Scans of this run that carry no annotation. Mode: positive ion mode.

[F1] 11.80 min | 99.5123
76.933 12
80.000 15
88.003 28
89.003 12
91.010 15
97.012 100

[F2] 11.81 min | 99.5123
97.009 100
98.008 31

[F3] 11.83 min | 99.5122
76.933 22
78.997 31
88.006 50
93.957 17
97.011 100

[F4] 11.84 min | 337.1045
83.086 13
111.114 14
125.132 13
137.967 10
157.049 8
163.147 14
190.113 5
211.125 9
218.865 7
226.211 8
256.888 6
292.193 9
296.910 8
303.310 11
319.331 9
321.288 8
329.971 8
337.106 100

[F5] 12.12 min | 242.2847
83.088 11
85.102 14
115.963 13
133.963 9
217.960 5
220.869 10
231.900 7
233.900 10
238.909 6
242.286 100

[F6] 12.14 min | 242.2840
155.036 8
178.967 7
183.099 13
186.104 9
189.057 10
201.115 8
210.893 12
225.902 12
239.989 9
242.288 100

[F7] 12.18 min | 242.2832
85.104 13
90.976 14
106.950 14
154.055 11
158.070 7
162.914 10
168.083 12
169.099 5
175.110 22
207.887 10
233.894 21
242.282 100

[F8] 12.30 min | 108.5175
89.951 76
101.013 33
101.028 100
106.014 85

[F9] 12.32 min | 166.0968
107.043 11
123.093 6
124.091 24
125.076 13
136.098 7
149.089 12
166.099 100

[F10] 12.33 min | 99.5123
81.056 13
88.003 21
89.001 38
92.947 18
96.009 31
96.987 18
97.011 100
98.007 23

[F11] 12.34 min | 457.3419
80.946 4
120.968 20
137.139 5
138.977 4
172.047 4
175.010 4
187.056 4
218.978 3
233.057 3
233.089 21
268.925 4
269.844 5
273.264 3
306.892 5
317.961 4
343.751 7
345.174 4
345.231 12
363.229 4
390.899 3
408.187 4
409.058 3
410.227 3
416.746 3
436.412 4
455.310 4
455.386 5
457.344 100

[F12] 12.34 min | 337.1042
85.100 10
99.023 7
113.065 12
184.891 7
193.029 6
213.052 8
230.876 10
294.271 10
296.336 8
299.158 5
316.973 10
319.044 8
337.104 100

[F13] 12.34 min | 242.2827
111.120 10
131.006 11
167.104 8
184.089 7
188.104 6
198.116 9
200.237 6
202.868 6
210.885 7
213.099 12
216.119 9
221.001 11
228.110 8
228.898 17
234.906 10
238.902 8
242.284 100

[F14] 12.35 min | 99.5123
88.004 31
97.010 100
97.108 44
98.009 68

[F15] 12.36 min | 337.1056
111.115 10
117.971 9
118.962 8
139.100 5
167.896 7
189.006 7
191.901 5
202.893 4
212.878 6
218.866 8
277.868 7
288.866 4
289.877 6
294.889 5
296.294 7
335.230 11
335.267 6
337.106 100

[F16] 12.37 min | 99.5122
88.006 41
97.009 100
98.005 11

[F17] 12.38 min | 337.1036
151.098 7
163.048 13
186.865 5
199.880 8
202.982 8
263.109 4
270.992 8
295.170 8
295.897 4
319.249 8
321.312 5
335.321 8
337.102 100

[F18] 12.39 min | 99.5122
88.006 50
97.009 100
98.005 25

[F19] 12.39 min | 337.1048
111.118 7
149.113 6
189.872 4
227.056 5
231.097 3
248.934 3
272.895 3
277.875 7
288.897 4
290.884 3
294.316 5
296.300 5
296.329 6
303.307 5
306.873 6
334.917 3
335.166 4
335.295 5
337.105 100

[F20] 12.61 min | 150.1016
80.951 16
105.071 9
106.036 8
107.062 12
108.058 14
110.074 11
123.977 6
133.073 13
141.933 10
141.987 4
146.898 4
150.103 100

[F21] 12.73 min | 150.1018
109.076 11
125.991 9
132.051 15
132.079 12
133.068 15
133.932 9
150.101 100

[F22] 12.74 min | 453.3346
82.941 3
90.979 4
167.081 4
187.037 35
188.044 9
205.048 4
212.043 3
212.994 4
216.931 4
248.983 5
265.240 3
284.813 5
286.817 4
305.163 3
319.120 4
333.097 3
382.769 3
387.803 5
388.782 5
391.913 3
395.068 3
411.105 4
412.128 3
412.892 5
424.701 3
436.376 3
437.410 3
453.335 100

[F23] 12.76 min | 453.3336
107.968 5
164.907 5
171.016 4
187.038 44
201.963 4
204.845 4
216.925 4
218.921 4
254.982 4
258.909 3
265.041 3
284.824 5
285.809 4
286.808 3
298.867 4
320.856 5
340.791 3
353.309 4
364.770 4
378.835 5
404.848 4
414.970 4
424.747 5
427.728 4
427.827 4
428.819 3
432.979 5
453.334 100

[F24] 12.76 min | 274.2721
116.071 65
119.082 75
153.936 68
165.160 55
176.927 28
179.106 70
190.087 32
191.163 80
216.132 100
228.911 30
254.987 40
272.055 45

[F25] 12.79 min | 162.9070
116.055 40
116.970 21
117.978 21
119.969 29
121.076 35
124.089 29
136.994 37
137.980 22
143.958 28
161.075 26
162.909 100

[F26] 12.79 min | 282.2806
82.078 9
109.104 10
111.117 8
148.962 10
154.988 9
165.165 11
192.173 12
210.890 8
211.900 15
216.074 8
223.121 11
225.905 8
228.883 15
233.892 13
235.066 9
238.135 10
238.887 11
239.885 10
240.269 17
241.112 15
242.089 10
259.227 14
261.255 12
261.893 11
263.193 10
264.179 9
279.906 14
282.278 100

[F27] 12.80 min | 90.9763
87.992 100
88.005 100
89.004 100

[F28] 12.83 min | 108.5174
101.009 100

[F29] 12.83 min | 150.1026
80.942 17
95.060 12
109.076 25
122.096 9
123.087 11
124.085 13
133.068 14
133.970 10
136.098 10
141.065 11
150.100 100

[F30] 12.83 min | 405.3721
90.976 3
93.072 4
111.085 7
121.063 4
137.058 4
139.076 10
153.093 8
165.053 3
167.115 9
191.900 3
209.156 13
262.891 4
268.123 4
279.192 6
279.235 4
299.012 4
303.218 5
309.819 5
326.948 3
335.291 4
336.299 4
337.815 5
338.856 4
358.127 4
371.693 6
382.761 4
403.360 11
405.371 100

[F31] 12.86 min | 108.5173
88.002 77
97.010 100

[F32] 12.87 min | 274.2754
83.085 6
145.068 11
173.079 11
190.899 17
191.143 10
229.977 7
240.143 13
246.110 12
247.092 8
274.274 100

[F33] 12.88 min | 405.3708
93.070 6
95.087 6
107.972 8
111.078 7
111.119 7
119.960 5
137.057 12
139.077 7
153.090 18
195.095 7
195.144 7
209.168 6
216.187 7
235.127 8
238.909 7
253.165 6
284.158 9
286.052 9
287.154 6
291.211 6
324.117 6
330.111 7
337.105 6
363.854 6
388.122 8
391.216 6
403.353 23
405.375 100

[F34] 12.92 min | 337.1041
82.945 2
86.060 2
140.071 2
141.070 2
198.856 2
226.954 3
252.860 2
254.112 3
270.883 2
277.298 2
281.059 4
312.208 1
312.986 2
335.218 4
335.270 3
337.105 100

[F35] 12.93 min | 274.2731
80.948 11
107.959 6
138.907 7
175.072 11
176.083 9
191.900 6
196.976 16
208.908 8
227.130 18
232.130 11
232.160 7
235.121 11
253.984 8
256.126 11
256.264 6
274.276 100

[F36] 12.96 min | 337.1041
80.948 3
89.060 4
125.132 4
163.906 3
167.001 5
185.935 4
232.875 5
256.147 4
294.089 3
306.883 3
307.217 6
332.344 3
335.022 3
335.146 5
335.213 5
335.305 3
337.103 100

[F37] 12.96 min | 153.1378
86.057 4
95.060 3
111.092 5
112.070 5
118.965 4
124.088 3
153.138 100

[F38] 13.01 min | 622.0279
124.086 7
190.900 11
190.959 5
208.920 10
226.954 6
235.241 6
247.928 7
249.157 6
258.884 4
261.197 5
282.312 6
284.812 18
286.993 5
295.046 6
301.869 6
309.954 8
352.033 9
366.396 5
510.780 6
561.532 5
598.037 6
606.717 5
618.918 6
619.447 7
619.523 10
620.027 5
620.204 6
622.033 100

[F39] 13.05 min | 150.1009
80.949 64
82.064 41
83.060 39
110.057 21
111.057 33
123.053 30
123.974 41
124.087 77
127.017 44
133.077 33
150.104 100

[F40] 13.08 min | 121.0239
78.929 49
81.110 100
89.002 65
116.968 68

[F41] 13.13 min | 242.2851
90.974 7
135.979 9
137.123 7
140.994 7
145.069 4
158.072 6
171.098 7
183.069 10
195.989 7
199.224 22
227.105 20
230.871 10
238.879 16
242.288 100

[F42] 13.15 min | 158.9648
90.938 11
90.977 100
100.073 6
113.095 5
115.964 7
117.959 4
118.041 7
121.089 6
128.963 7
133.974 13
135.977 7
158.964 11

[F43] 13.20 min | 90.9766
88.002 100

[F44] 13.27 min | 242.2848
83.086 13
85.100 13
90.976 18
98.060 6
106.955 10
107.086 13
107.967 10
120.047 9
142.160 11
174.029 6
184.892 14
201.980 23
211.080 9
218.875 13
220.091 11
223.085 8
225.111 6
233.898 13
236.887 9
238.886 9
242.286 100

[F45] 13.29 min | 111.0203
84.062 9
88.005 41
89.000 11
96.009 5
96.960 5
96.989 10
97.010 100
98.007 8
99.009 15
99.977 6
100.014 29
101.015 3
106.016 42
107.015 9
109.021 11
111.022 29

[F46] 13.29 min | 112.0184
79.994 9
83.058 7
83.995 10
88.005 89
89.001 9
97.010 100
98.008 61
99.010 9
99.993 7
100.013 58
101.010 15
103.967 4
106.015 44
107.015 49
108.014 10
109.020 26
109.978 7
110.016 22

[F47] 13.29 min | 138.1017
83.064 8
84.081 9
115.962 10
119.965 10
132.176 7
138.103 100

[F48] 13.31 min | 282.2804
80.941 20
117.976 10
123.112 14
126.960 11
178.061 11
183.882 9
185.889 9
190.869 8
198.183 13
200.887 12
213.096 8
215.888 13
216.918 8
220.866 10
226.129 9
228.196 8
231.908 11
240.270 23
240.798 8
247.248 17
251.909 13
254.889 12
264.227 9
266.212 9
277.908 8
279.901 20
280.049 19
282.283 100

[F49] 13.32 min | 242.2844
90.978 17
107.968 8
113.131 8
115.965 6
127.998 10
135.997 12
138.982 6
161.969 7
169.051 9
176.106 8
182.203 9
184.891 6
187.004 9
197.973 6
197.993 6
200.094 8
201.113 7
210.889 6
227.110 4
238.874 6
242.286 100

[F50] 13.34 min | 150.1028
108.059 17
111.065 19
123.091 13
133.934 15
150.100 100

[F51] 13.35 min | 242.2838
90.977 4
107.966 5
117.959 8
133.078 5
135.990 9
159.095 3
163.138 8
170.097 8
192.874 5
198.225 5
202.137 6
203.996 5
209.195 5
220.995 7
242.286 100

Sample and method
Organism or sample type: Citrus sinensis
Acquired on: maXis 4G
Preparation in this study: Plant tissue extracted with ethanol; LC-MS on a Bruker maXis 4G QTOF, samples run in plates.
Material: Leaf
Strain: Ruby Red
Hlb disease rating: 3
Health: Sick
Genotype: rootstock: 897 (Cleo x Flying Dragon Trifoliate)
Study: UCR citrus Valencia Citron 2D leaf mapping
